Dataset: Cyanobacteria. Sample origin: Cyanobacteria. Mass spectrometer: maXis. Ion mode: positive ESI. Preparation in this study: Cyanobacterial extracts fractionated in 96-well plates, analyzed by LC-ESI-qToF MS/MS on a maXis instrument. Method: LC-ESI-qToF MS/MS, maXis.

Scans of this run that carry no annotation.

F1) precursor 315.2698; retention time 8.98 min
313.210, 1000
313.163, 261
313.119, 276
299.158, 276
298.257, 366
297.202, 299
285.922, 328
257.174, 328
252.738, 299
241.094, 358
209.120, 418
171.013, 313
166.122, 343

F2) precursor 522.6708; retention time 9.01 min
520.497, 844
516.157, 827
494.835, 758
490.308, 793
485.285, 758
457.524, 1000
392.873, 758
376.215, 689
360.659, 724
307.894, 758
251.064, 844
184.886, 724
151.104, 689
111.110, 707

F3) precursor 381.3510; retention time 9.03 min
379.271, 750
379.232, 683
379.182, 750
379.157, 717
376.177, 650
323.854, 783
311.160, 783
288.178, 900
275.065, 667
231.063, 950
226.947, 700
214.091, 1000
158.971, 683
129.044, 683

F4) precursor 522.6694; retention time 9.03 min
521.160, 402
519.807, 413
519.118, 500
500.254, 457
483.212, 468
473.824, 435
437.067, 446
406.169, 424
389.213, 424
388.850, 446
349.202, 620
321.213, 413
270.313, 1000
184.883, 446

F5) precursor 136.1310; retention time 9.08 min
126.962, 118
122.091, 131
121.089, 1000
121.039, 173
120.081, 131
119.037, 179
118.877, 173
117.961, 118
109.077, 141
106.064, 118
105.054, 217
90.929, 144

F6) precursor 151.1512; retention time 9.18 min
148.113, 70
136.108, 267
135.103, 1000
134.123, 72
134.094, 176
133.943, 116
133.099, 90
120.080, 76
103.056, 102

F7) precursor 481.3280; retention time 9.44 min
479.784, 1000
478.482, 804
471.430, 893
460.353, 768
437.232, 768
436.189, 661
423.248, 679
417.166, 625
395.923, 732
308.885, 750
306.895, 661
274.869, 857
214.252, 643
134.999, 661

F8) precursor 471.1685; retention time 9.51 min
469.355, 134
469.291, 262
468.307, 90
450.953, 85
395.165, 83
286.038, 193
271.038, 94
265.964, 130
226.955, 89
173.124, 109
172.114, 1000
142.071, 102
128.141, 83
116.052, 486

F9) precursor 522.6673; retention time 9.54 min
520.346, 682
520.300, 477
519.556, 523
406.324, 580
371.217, 545
320.883, 523
288.927, 545
270.314, 1000
265.971, 466
252.968, 489
224.121, 580
185.892, 557
173.079, 477
125.099, 511

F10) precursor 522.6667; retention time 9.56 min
520.577, 1000
520.522, 981
519.340, 849
503.359, 849
485.804, 943
483.224, 962
426.911, 773
342.318, 754
271.330, 773
270.311, 924
240.278, 811
220.939, 906
173.084, 830
122.066, 906

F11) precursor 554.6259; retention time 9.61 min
552.484, 116
552.357, 223
551.359, 150
536.529, 114
505.210, 96
352.899, 103
344.354, 158
326.346, 98
285.260, 184
284.301, 103
284.256, 1000
254.299, 96
203.838, 103
199.132, 94

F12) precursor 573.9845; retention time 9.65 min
572.315, 901
569.314, 880
566.885, 820
565.893, 1000
540.890, 840
517.368, 820
499.359, 840
430.913, 901
400.748, 960
256.968, 840
226.945, 780
220.002, 840
177.166, 960
165.012, 980

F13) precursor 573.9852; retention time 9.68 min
571.414, 1000
571.332, 560
570.673, 470
565.427, 670
530.532, 680
515.487, 550
437.220, 510
408.196, 730
405.139, 470
382.302, 460
301.989, 490
247.203, 470
229.070, 450
200.964, 610

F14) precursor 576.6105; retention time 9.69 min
574.906, 478
574.463, 500
574.405, 489
573.895, 1000
573.433, 880
554.390, 609
546.016, 609
437.240, 554
421.943, 522
376.191, 489
352.851, 511
339.277, 587
226.950, 543
221.081, 554

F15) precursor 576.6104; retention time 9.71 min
574.915, 622
574.835, 490
574.524, 622
574.438, 1000
573.909, 918
573.849, 490
551.768, 469
380.281, 479
372.905, 500
253.183, 510
243.176, 561
226.952, 765
158.970, 510
45.036, 490

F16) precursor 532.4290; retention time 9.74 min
530.523, 1000
529.820, 547
529.343, 227
529.307, 256
522.398, 227
521.872, 333
521.841, 329
521.355, 462
395.225, 333
306.162, 214
188.099, 239
183.215, 218
177.104, 231
133.087, 248

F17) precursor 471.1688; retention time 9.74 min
469.394, 705
469.293, 1000
468.298, 474
406.211, 558
288.042, 526
265.961, 568
261.122, 463
259.125, 495
222.919, 547
200.955, 558
172.114, 863
135.007, 579
119.086, 474
116.052, 495

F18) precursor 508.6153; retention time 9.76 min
506.302, 690
499.353, 620
469.319, 718
467.308, 634
464.456, 732
442.872, 732
333.186, 606
284.294, 1000
271.326, 606
243.940, 662
243.282, 634
185.951, 648
155.099, 775
107.091, 761

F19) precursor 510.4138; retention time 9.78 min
508.576, 678
508.547, 1000
508.372, 105
508.331, 98
507.858, 86
507.805, 109
507.319, 81
499.361, 54
441.290, 57
358.778, 41
306.895, 90
158.964, 55

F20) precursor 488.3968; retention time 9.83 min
485.815, 866
485.281, 1000
411.213, 680
395.234, 613
351.708, 653
351.196, 640
336.756, 866
305.165, 853
260.110, 667
254.143, 694
247.240, 853
238.923, 987
220.926, 613
210.122, 760

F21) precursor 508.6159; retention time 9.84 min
442.264, 711
395.321, 684
326.346, 658
316.043, 592
298.317, 829
286.311, 592
284.293, 1000
270.315, 632
256.267, 671
239.089, 645
210.113, 645
188.107, 777
173.018, 592
129.992, 606

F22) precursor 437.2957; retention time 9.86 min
435.303, 1000
434.288, 500
405.098, 813
372.206, 875
354.981, 896
320.865, 687
301.149, 854
252.876, 813
192.938, 791

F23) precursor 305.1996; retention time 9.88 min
303.135, 675
303.105, 1000
302.127, 351
247.124, 377
238.910, 307
226.130, 351
219.999, 395
216.899, 316
212.244, 404
209.917, 342
179.200, 368
177.131, 368
149.028, 368

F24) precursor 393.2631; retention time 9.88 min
378.347, 947
377.280, 667
350.291, 632
322.976, 1000
255.977, 754
126.094, 667

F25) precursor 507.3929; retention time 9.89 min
490.513, 349
458.651, 333
437.230, 364
373.728, 326
326.342, 311
316.801, 311
306.891, 674
257.265, 364
256.265, 1000
222.180, 318
196.105, 356
188.099, 356
179.104, 371
144.138, 326

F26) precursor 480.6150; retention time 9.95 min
478.783, 434
478.280, 462
463.306, 453
455.153, 472
444.314, 745
441.292, 1000
419.032, 462
408.190, 424
375.194, 424
352.248, 462
314.759, 528
282.321, 453
228.268, 481
184.889, 500

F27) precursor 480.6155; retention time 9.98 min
478.356, 349
478.283, 1000
477.325, 443
446.285, 434
441.295, 585
425.193, 622
411.732, 528
369.144, 434
309.143, 528
280.915, 462
254.288, 462
228.265, 339
218.925, 519
162.937, 415

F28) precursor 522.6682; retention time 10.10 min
520.812, 564
520.575, 885
463.289, 487
427.272, 551
410.179, 461
390.858, 526
320.861, 564
317.909, 693
272.320, 474
270.318, 500
238.906, 474
234.038, 590
226.954, 1000
184.890, 577

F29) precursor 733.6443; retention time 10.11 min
730.814, 296
699.475, 448
687.089, 283
634.879, 283
593.833, 373
522.607, 303
430.913, 628
396.835, 317
373.275, 366
332.213, 317
226.951, 1000
200.961, 303
158.964, 324
108.088, 504

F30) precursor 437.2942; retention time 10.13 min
435.352, 621
435.303, 569
435.227, 1000
434.299, 862
374.270, 707
371.158, 638
367.045, 845
339.808, 759
320.861, 828
301.217, 448
185.883, 776
184.892, 707
156.970, 638
130.982, 828

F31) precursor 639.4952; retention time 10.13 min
619.311, 719
570.316, 562
569.314, 472
566.870, 495
501.869, 472
477.250, 461
443.298, 472
434.912, 663
362.935, 506
288.913, 528
271.159, 764
226.954, 1000
216.141, 506
152.977, 630

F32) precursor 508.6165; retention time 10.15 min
506.561, 483
506.324, 538
479.923, 483
437.229, 517
421.211, 451
408.420, 439
390.083, 549
373.689, 462
291.921, 506
284.292, 1000
270.311, 549
256.264, 912
173.084, 528
128.952, 473

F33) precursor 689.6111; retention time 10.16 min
687.482, 593
686.450, 1000
555.139, 555
517.811, 642
498.900, 506
431.276, 531
385.178, 605
336.916, 494
316.149, 630
303.082, 531
257.083, 543
223.139, 642
220.939, 568
219.029, 494

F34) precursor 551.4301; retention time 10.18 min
548.343, 212
520.595, 217
508.549, 513
503.239, 312
298.348, 217
295.186, 212
284.257, 1000
259.142, 217
243.118, 222
233.172, 222
226.945, 222
213.051, 233
201.077, 222
197.976, 275

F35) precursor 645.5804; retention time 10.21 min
642.398, 787
642.182, 721
634.344, 721
607.789, 705
602.003, 721
576.527, 705
548.254, 803
486.225, 836
475.218, 787
444.884, 787
306.912, 819
282.301, 1000
270.913, 705
226.953, 688

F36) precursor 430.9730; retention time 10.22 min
429.314, 118
429.201, 69
428.982, 46
428.280, 131
415.249, 55
374.271, 55
362.931, 55
359.158, 62
311.300, 80
299.184, 46
227.955, 82
226.950, 1000
195.128, 54
158.964, 145

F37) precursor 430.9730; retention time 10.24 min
429.319, 134
429.285, 125
429.171, 112
428.380, 43
428.283, 141
415.257, 61
397.239, 42
345.100, 50
320.866, 42
311.292, 153
226.951, 1000
223.163, 44
158.963, 69
141.143, 54

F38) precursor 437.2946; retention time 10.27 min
435.299, 567
435.228, 532
434.284, 1000
434.206, 251
389.848, 298
379.281, 240
375.265, 228
304.970, 246
302.882, 251
298.967, 251
197.001, 292
191.176, 228
179.963, 246
132.988, 263

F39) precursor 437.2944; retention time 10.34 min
435.292, 615
434.284, 1000
423.264, 477
380.239, 349
371.171, 349
370.262, 385
320.873, 367
315.156, 367
306.881, 385
300.962, 376
299.012, 385
252.876, 376
161.020, 505
158.969, 523

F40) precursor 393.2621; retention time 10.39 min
391.293, 660
391.194, 840
391.111, 740
379.300, 740
327.152, 760
323.208, 1000
265.186, 840
173.084, 740

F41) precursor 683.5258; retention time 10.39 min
680.482, 603
615.289, 616
551.344, 671
399.311, 671
369.115, 630
362.936, 767
301.965, 603
280.264, 630
268.297, 603
228.814, 698
226.950, 945
210.179, 1000
169.122, 753
126.127, 698

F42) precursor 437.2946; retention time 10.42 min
435.283, 584
434.361, 555
434.287, 639
401.772, 736
394.878, 528
388.847, 1000
374.266, 528
372.170, 569
317.212, 542
252.873, 569
232.974, 584
228.266, 569
184.887, 723
90.977, 723

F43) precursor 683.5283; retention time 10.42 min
681.362, 836
680.617, 836
651.743, 836
651.408, 627
646.683, 642
545.992, 687
430.912, 1000
418.386, 657
326.878, 657
326.087, 687
183.102, 762
175.111, 866
134.999, 672
133.107, 657

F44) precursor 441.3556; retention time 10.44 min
439.271, 633
439.206, 440
439.165, 367
438.237, 872
371.161, 1000
354.108, 404
353.221, 413
315.156, 376
306.888, 413
288.927, 413
283.255, 385
239.147, 376
209.957, 431
209.079, 367

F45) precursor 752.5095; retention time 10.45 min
749.518, 128
712.393, 246
711.383, 425
710.381, 626
709.385, 1000
695.347, 113
683.431, 128
640.550, 128
447.896, 111
362.929, 157
244.165, 142
226.950, 193
177.953, 106
175.965, 115

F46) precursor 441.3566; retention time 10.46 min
439.358, 784
439.245, 877
439.199, 615
438.773, 677
420.228, 816
411.390, 692
372.160, 969
371.165, 1000
352.283, 662
262.910, 738
226.952, 569
195.078, 969
158.964, 738
126.065, 631

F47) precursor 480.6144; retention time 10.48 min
463.419, 126
444.317, 126
442.299, 268
441.295, 1000
413.262, 129
288.926, 185
256.295, 121
254.146, 123
226.963, 123
219.182, 123
199.101, 139
189.017, 158
182.965, 174
155.143, 150

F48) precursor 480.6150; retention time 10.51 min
478.282, 181
443.324, 161
442.298, 510
441.297, 1000
440.993, 141
353.075, 174
315.160, 158
306.149, 158
260.939, 148
254.283, 181
178.115, 135
158.967, 158
130.062, 174
119.079, 151

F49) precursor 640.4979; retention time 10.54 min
638.628, 590
637.446, 542
606.385, 747
569.307, 940
527.813, 542
294.938, 530
283.264, 542
255.235, 615
226.954, 603
185.076, 988
184.887, 1000
156.075, 578
135.003, 603
122.097, 566

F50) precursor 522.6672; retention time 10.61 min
520.598, 1000
519.818, 491
462.284, 414
458.766, 405
455.301, 388
423.149, 414
375.253, 388
347.425, 440
342.849, 379
320.861, 414
301.135, 474
270.316, 672
226.954, 448
184.888, 586

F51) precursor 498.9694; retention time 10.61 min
496.830, 121
496.571, 82
468.294, 94
441.297, 87
373.118, 86
362.923, 169
306.215, 77
294.943, 150
228.957, 95
227.958, 82
226.951, 1000
226.259, 94
158.961, 277
146.932, 79

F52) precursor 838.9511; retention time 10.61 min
771.486, 138
770.851, 142
704.697, 113
702.863, 321
634.876, 119
566.885, 321
559.866, 109
531.925, 156
430.912, 284
362.923, 420
294.936, 113
226.950, 1000
172.067, 117
158.962, 154

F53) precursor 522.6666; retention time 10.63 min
457.832, 391
455.269, 365
437.232, 417
395.096, 348
388.849, 435
357.167, 374
306.899, 452
298.359, 513
270.315, 348
240.266, 409
226.950, 696
222.922, 426
184.893, 1000
158.972, 530

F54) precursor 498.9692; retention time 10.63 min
497.237, 130
496.832, 146
496.565, 120
496.504, 80
495.563, 111
466.333, 103
455.308, 82
441.290, 151
362.928, 210
294.937, 125
228.955, 92
226.951, 1000
184.887, 78
158.964, 106

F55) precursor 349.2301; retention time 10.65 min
347.231, 660
347.167, 780
347.132, 600
222.127, 820
218.159, 1000
212.082, 980
145.964, 700

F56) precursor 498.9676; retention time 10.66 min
497.341, 122
496.313, 82
495.559, 234
476.960, 82
449.792, 84
441.302, 112
388.839, 93
362.928, 210
317.077, 84
226.953, 1000
165.209, 86
158.964, 152
127.153, 100
90.975, 82

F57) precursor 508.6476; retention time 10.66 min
494.582, 95
492.579, 95
442.306, 278
441.298, 1000
439.153, 163
437.235, 93
306.888, 95
285.336, 101
284.298, 132
282.312, 90
254.147, 93
233.859, 92
226.945, 101
199.104, 104

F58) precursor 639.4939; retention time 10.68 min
637.433, 766
633.433, 467
608.865, 486
574.530, 449
574.306, 477
570.337, 579
569.321, 1000
431.921, 477
430.922, 458
311.300, 477
283.262, 1000
230.938, 467
226.948, 991
147.005, 449

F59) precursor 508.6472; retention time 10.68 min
505.819, 140
505.285, 145
462.867, 128
441.298, 1000
421.224, 134
393.215, 169
342.164, 163
306.904, 192
285.312, 142
284.298, 142
257.131, 125
256.264, 378
233.136, 166
226.947, 140

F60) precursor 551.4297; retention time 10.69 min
549.323, 632
529.487, 598
509.549, 644
492.574, 586
481.266, 1000
469.316, 552
441.294, 586
305.179, 552
290.139, 506
284.268, 506
210.119, 678
158.962, 529
140.077, 575
136.118, 586

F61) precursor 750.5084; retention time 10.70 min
713.386, 79
712.391, 243
711.381, 605
710.387, 744
709.382, 1000
695.393, 46
695.342, 46
693.346, 71
683.436, 46
678.460, 46
441.299, 105
265.957, 60
226.951, 62
145.069, 47

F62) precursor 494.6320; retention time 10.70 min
492.560, 515
492.332, 270
477.251, 245
455.307, 309
447.776, 250
430.908, 235
362.926, 353
355.180, 250
271.314, 274
226.949, 1000
215.787, 226
172.177, 274
158.963, 230
116.055, 235

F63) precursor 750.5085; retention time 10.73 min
747.860, 70
713.391, 81
712.382, 222
711.381, 468
710.382, 501
709.380, 1000
695.350, 47
693.354, 65
441.305, 50
226.950, 83

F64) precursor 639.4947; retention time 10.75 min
637.388, 684
608.883, 505
607.906, 547
569.318, 1000
513.262, 453
346.776, 463
328.293, 590
311.287, 747
302.002, 463
284.277, 474
283.263, 958
232.977, 747
226.955, 727
129.991, 463

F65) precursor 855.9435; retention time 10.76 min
853.544, 45
719.862, 43
553.316, 40
442.302, 271
441.373, 68
441.296, 1000
430.918, 58
379.920, 49
362.926, 52
315.161, 92
243.942, 62
226.952, 75

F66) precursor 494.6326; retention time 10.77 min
492.296, 678
491.818, 415
491.328, 373
489.812, 432
456.318, 899
455.307, 652
446.273, 373
406.231, 373
373.189, 424
353.156, 458
269.958, 373
243.291, 407
226.952, 1000
158.963, 873

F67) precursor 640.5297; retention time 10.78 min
638.430, 445
619.739, 414
606.440, 516
503.252, 414
439.890, 500
320.872, 399
314.273, 375
301.722, 477
283.263, 1000
272.202, 485
226.951, 531
214.150, 391
200.947, 430
197.971, 375

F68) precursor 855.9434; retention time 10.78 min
853.599, 72
837.681, 41
753.582, 63
583.873, 44
443.307, 57
442.302, 286
441.298, 1000
429.299, 40
362.934, 66
315.152, 59
226.952, 128
158.962, 61

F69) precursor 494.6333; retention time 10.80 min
492.334, 162
492.304, 197
491.301, 221
463.788, 145
463.289, 162
456.310, 267
455.309, 666
437.240, 127
399.045, 156
362.927, 243
294.935, 189
270.979, 148
226.952, 1000
158.966, 218

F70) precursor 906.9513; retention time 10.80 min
904.573, 331
903.648, 151
903.566, 197
902.554, 112
770.846, 176
702.870, 130
634.878, 151
553.224, 116
498.904, 178
494.559, 199
430.912, 203
362.926, 472
226.952, 1000
127.155, 110

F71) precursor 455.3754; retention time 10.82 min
453.783, 524
453.298, 495
453.215, 1000
434.959, 553
425.724, 476
415.197, 553
335.180, 466
321.861, 476
320.862, 447
318.865, 495
315.153, 456
207.029, 466
172.210, 437
162.085, 486

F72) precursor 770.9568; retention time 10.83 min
702.865, 122
637.848, 108
634.877, 411
566.893, 285
502.855, 102
498.905, 493
441.289, 132
431.911, 144
430.912, 557
362.925, 228
294.938, 180
226.951, 1000
158.963, 431
128.072, 100

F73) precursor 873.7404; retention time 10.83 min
838.834, 108
702.870, 109
605.886, 115
456.316, 201
455.314, 982
442.299, 181
441.298, 1000
362.926, 99
316.170, 120
315.159, 136
270.979, 163
242.929, 165
226.953, 530
158.963, 263

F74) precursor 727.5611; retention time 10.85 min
725.397, 345
723.755, 345
686.429, 462
685.439, 1000
658.378, 331
524.814, 455
415.273, 331
282.000, 324
255.159, 379
253.886, 324
226.949, 876
165.014, 352
158.969, 400
135.004, 352

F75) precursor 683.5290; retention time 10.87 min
681.622, 717
680.474, 541
634.883, 576
620.099, 529
613.349, 976
546.981, 541
481.889, 635
468.275, 553
320.876, 517
301.165, 517
263.122, 541
226.947, 1000
217.104, 635
200.958, 776

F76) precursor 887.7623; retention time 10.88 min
885.646, 193
885.551, 176
524.820, 100
494.556, 115
457.322, 160
456.310, 517
455.311, 1000
454.497, 137
442.308, 96
362.924, 166
265.963, 107
243.936, 97
226.954, 216
158.966, 170

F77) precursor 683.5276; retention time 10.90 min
681.228, 438
663.432, 403
614.395, 482
613.337, 649
611.138, 438
352.327, 395
329.155, 447
283.259, 403
244.933, 438
226.952, 1000
207.132, 412
203.108, 447
200.955, 386
176.105, 456

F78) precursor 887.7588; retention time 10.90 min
885.557, 125
881.108, 87
457.318, 87
456.314, 386
455.387, 97
455.312, 1000
455.272, 93
454.517, 82
362.929, 118
315.153, 102
265.971, 94
226.951, 215
219.105, 81
149.140, 81

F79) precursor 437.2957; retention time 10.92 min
435.287, 378
434.365, 290
434.286, 615
415.870, 270
404.237, 250
388.403, 297
373.151, 257
372.179, 263
371.161, 459
252.879, 297
238.003, 236
216.925, 520
184.888, 1000
149.023, 243

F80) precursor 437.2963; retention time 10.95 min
435.270, 376
435.215, 383
434.291, 1000
371.163, 677
368.945, 414
331.187, 331
320.859, 760
302.060, 361
299.083, 376
284.995, 383
228.088, 391
184.885, 481
149.023, 609
122.099, 338

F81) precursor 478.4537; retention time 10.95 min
441.299, 1000
441.234, 296
433.333, 284
391.207, 249
275.161, 249
266.094, 260
226.956, 266
223.094, 272
215.053, 331
187.929, 325
175.951, 266
149.023, 260
127.150, 266
123.115, 254

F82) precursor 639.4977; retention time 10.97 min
637.971, 671
583.885, 549
569.401, 561
569.324, 1000
375.213, 647
309.332, 598
283.000, 573
254.222, 622
230.937, 647
226.952, 915
213.041, 573
195.058, 585
172.061, 647
129.991, 708

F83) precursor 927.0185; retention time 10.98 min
855.669, 152
788.393, 119
648.251, 119
647.253, 117
583.885, 148
539.209, 141
508.581, 127
496.574, 133
495.568, 438
494.566, 1000
472.920, 137
457.316, 137
362.926, 119
226.948, 215

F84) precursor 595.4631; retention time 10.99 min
593.435, 442
593.382, 975
583.511, 458
526.287, 717
525.286, 1000
365.305, 550
362.930, 741
320.861, 425
265.163, 492
254.886, 400
226.953, 575
197.979, 433
166.090, 508
124.037, 425

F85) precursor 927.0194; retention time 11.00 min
923.021, 95
651.280, 111
604.540, 80
554.218, 95
508.584, 116
496.575, 93
495.568, 399
494.567, 1000
487.257, 111
437.198, 80
430.913, 135
362.934, 116
226.951, 176
158.967, 207

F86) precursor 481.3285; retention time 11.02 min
479.505, 146
442.291, 589
441.299, 1000
434.325, 129
415.281, 126
407.274, 126
346.201, 126
314.087, 129
313.095, 149
298.189, 140
297.111, 126
254.273, 151
242.289, 149
232.130, 126

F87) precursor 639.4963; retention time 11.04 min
637.845, 437
607.870, 500
606.375, 419
603.820, 419
569.321, 1000
504.919, 446
485.307, 419
438.025, 562
331.172, 419
324.837, 411
283.263, 705
226.948, 812
200.955, 509
158.961, 455

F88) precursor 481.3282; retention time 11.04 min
479.316, 123
478.503, 121
444.286, 192
442.300, 233
441.294, 1000
344.847, 134
343.224, 121
267.175, 123
260.080, 126
255.158, 129
250.189, 123
243.950, 134
230.187, 153
210.121, 167

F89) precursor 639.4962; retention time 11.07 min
637.300, 398
607.906, 391
569.309, 702
536.556, 373
500.912, 323
362.930, 304
311.295, 621
289.095, 292
283.260, 1000
263.138, 391
227.251, 335
226.950, 708
158.965, 453
137.055, 311

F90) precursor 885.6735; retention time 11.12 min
881.786, 442
826.524, 673
825.528, 837
815.514, 401
575.247, 415
495.571, 388
469.321, 755
456.316, 646
455.310, 660
281.141, 347
226.952, 1000
214.018, 428
151.051, 340
148.084, 340

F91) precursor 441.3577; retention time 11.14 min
439.277, 887
439.241, 568
438.784, 579
438.234, 1000
397.296, 477
371.178, 591
338.905, 511
322.832, 500
315.155, 614
306.047, 557
275.110, 489
226.956, 534
214.251, 477
212.145, 568
